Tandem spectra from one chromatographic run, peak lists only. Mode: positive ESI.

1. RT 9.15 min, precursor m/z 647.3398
(527.385, 266)
(528.395, 316)
(647.341, 9999)

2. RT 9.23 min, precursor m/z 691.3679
(571.414, 505)
(691.365, 9999)

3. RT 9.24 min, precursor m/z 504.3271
(133.087, 720)
(144.078, 1031)
(221.139, 572)
(289.162, 536)
(305.151, 540)
(333.190, 869)
(377.218, 851)
(419.236, 702)
(501.369, 702)
(502.373, 572)
(504.326, 9999)

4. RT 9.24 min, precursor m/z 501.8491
(133.085, 6625)
(144.074, 3520)
(166.090, 9999)
(177.113, 5058)
(289.162, 3640)
(377.214, 4941)
(419.223, 3845)
(427.301, 4585)

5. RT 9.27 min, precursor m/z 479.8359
(133.086, 8808)
(144.079, 9999)
(166.090, 7680)
(177.114, 4582)
(221.141, 3779)
(333.190, 4106)
(377.218, 7646)
(463.249, 4494)

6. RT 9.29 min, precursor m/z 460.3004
(144.074, 1271)
(177.110, 859)
(460.299, 9999)

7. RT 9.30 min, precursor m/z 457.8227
(133.088, 9999)
(144.075, 6884)
(309.277, 6284)
(377.211, 6764)
(378.212, 6284)
(437.227, 7063)

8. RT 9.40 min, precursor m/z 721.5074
(283.266, 357)
(721.503, 9999)

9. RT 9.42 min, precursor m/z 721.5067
(721.506, 9999)

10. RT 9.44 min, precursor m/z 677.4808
(677.482, 9999)

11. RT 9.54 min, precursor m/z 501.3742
(283.261, 254)
(501.376, 9999)

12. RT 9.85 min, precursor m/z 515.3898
(258.166, 349)
(515.391, 9999)

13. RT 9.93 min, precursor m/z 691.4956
(691.495, 9999)

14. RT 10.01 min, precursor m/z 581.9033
(133.088, 5112)
(144.076, 5683)
(166.090, 4567)
(177.113, 6069)
(283.263, 9999)
(311.294, 5205)
(333.189, 3249)
(377.209, 4067)

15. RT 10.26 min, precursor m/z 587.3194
(467.370, 1038)
(507.357, 510)
(587.319, 9999)

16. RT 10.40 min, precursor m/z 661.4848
(661.486, 9999)

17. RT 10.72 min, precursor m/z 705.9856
(144.078, 6054)
(166.089, 7714)
(177.112, 9999)
(221.139, 4843)

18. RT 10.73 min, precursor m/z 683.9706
(133.085, 7128)
(144.081, 3457)
(166.093, 4875)
(177.112, 9999)
(188.099, 5156)
(221.140, 5063)
(377.212, 3303)
(507.274, 3518)

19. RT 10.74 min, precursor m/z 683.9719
(133.085, 6982)
(144.078, 9999)
(166.091, 7011)
(177.111, 6562)
(188.105, 2805)
(210.119, 3147)
(221.133, 3386)
(333.189, 2964)
(421.238, 2937)

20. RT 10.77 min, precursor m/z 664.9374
(133.086, 1134)
(144.078, 926)
(177.114, 935)
(333.189, 515)
(664.938, 9999)

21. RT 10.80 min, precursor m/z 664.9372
(133.087, 672)
(144.074, 698)
(177.113, 750)
(664.939, 9999)

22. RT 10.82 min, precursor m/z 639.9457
(133.086, 9999)
(144.076, 7231)
(177.112, 5151)
(188.099, 3379)
(210.116, 2907)
(221.137, 8007)
(333.192, 4045)
(377.217, 5014)
(421.240, 4321)

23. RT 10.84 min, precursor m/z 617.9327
(133.087, 9540)
(144.075, 4704)
(166.087, 5585)
(177.111, 4179)
(178.117, 1774)
(221.139, 1695)
(333.188, 2627)
(349.180, 1616)
(377.219, 3022)
(421.241, 1853)
(613.352, 2839)
(614.356, 1708)
(615.441, 9999)

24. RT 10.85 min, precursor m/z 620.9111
(133.085, 601)
(144.078, 1147)
(166.090, 923)
(177.111, 527)
(377.219, 766)
(613.351, 659)
(620.911, 9999)

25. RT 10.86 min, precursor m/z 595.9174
(133.086, 9999)
(144.078, 6547)
(177.112, 8202)
(188.103, 2470)
(221.136, 3449)
(377.216, 3169)

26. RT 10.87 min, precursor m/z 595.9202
(133.087, 6957)
(144.080, 9999)
(155.093, 2722)
(177.113, 8832)
(221.137, 3798)
(232.125, 3203)
(265.165, 3364)
(377.210, 6293)
(421.239, 2539)
(513.366, 2632)
(523.290, 2905)
(569.311, 2654)

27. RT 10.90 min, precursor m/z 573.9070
(133.087, 9999)
(144.076, 7978)
(155.098, 3244)
(166.089, 5444)
(177.112, 8451)
(188.103, 3244)
(221.138, 7201)
(377.215, 3215)
(421.247, 4672)
(571.415, 9286)

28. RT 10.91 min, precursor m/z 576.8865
(133.087, 1381)
(144.078, 2345)
(177.111, 1238)
(377.217, 1032)
(576.886, 9999)

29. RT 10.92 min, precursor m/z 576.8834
(133.087, 681)
(144.077, 1063)
(166.088, 987)
(177.111, 955)
(188.100, 1083)
(421.248, 1210)
(569.299, 707)
(576.884, 9999)

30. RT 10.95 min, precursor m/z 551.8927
(124.081, 2776)
(133.087, 9999)
(144.077, 3230)
(166.089, 6122)
(177.113, 7294)
(221.138, 3493)
(333.185, 6030)
(377.213, 3708)
(378.215, 3874)
(421.240, 3874)

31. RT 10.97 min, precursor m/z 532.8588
(133.086, 962)
(144.077, 860)
(377.215, 803)
(481.256, 615)
(525.273, 598)
(532.858, 9999)

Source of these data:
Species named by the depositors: Homo sapiens
Acquired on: maXis
Preparation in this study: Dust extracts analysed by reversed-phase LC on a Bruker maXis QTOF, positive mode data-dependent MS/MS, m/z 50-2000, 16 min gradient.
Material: child mattress dust
Health: no asthma
Study: Mattress Dust
MassIVE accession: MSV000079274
